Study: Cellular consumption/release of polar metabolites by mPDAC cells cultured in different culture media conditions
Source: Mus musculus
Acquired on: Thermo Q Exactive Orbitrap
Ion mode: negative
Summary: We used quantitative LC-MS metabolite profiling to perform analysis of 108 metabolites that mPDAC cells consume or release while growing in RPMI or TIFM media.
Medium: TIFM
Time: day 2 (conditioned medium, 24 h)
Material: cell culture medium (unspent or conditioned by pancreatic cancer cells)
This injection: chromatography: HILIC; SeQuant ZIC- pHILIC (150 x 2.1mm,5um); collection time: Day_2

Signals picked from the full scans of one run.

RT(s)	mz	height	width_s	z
708	236.990	4.8e5	34	-
709	426.893	3.1e5	38	1
715	262.965	5.7e5	22	-
716	175.038	1.1e6	13	1
716	132.031	4.6e5	24	-
717	184.987	3.8e6	21	1
717	425.084	1.3e6	13	1
717	187.997	3.2e5	21	-
718	84.010	2.5e6	16	-
718	259.024	2.3e6	13	1
718	366.940	3.0e5	12	1
718	337.003	3.0e5	16	1
718	340.943	3.0e5	22	-
720	432.991	3.8e5	16	1
725	104.000	8.7e5	42	-
726	94.981	7.0e6	23	-
726	112.053	1.8e6	58	-
733	94.981	6.9e6	17	-
733	84.010	2.3e6	22	-
733	194.908	4.2e5	56	-
735	172.959	3.0e6	27	-
735	232.927	3.6e5	33	-
741	199.971	3.6e5	15	1
743	166.976	7.5e6	13	1
743	244.954	2.1e6	13	1
743	96.970	1.8e6	19	-
743	78.960	7.9e5	13	-
743	322.933	7.9e5	12	-
744	340.943	4.8e5	13	1
746	611.152	8.6e5	13	1
748	305.071	4.8e5	13	2
751	94.981	7.8e6	12	-
751	98.968	3.4e5	12	-
752	310.905	2.8e5	32	-
754	172.959	2.8e6	7	-
756	111.010	2.8e5	4	-
757	270.927	5.8e5	7	-
758	96.961	1.1e6	6	-
761	84.010	2.3e6	19	-
761	191.046	2.9e5	6	-
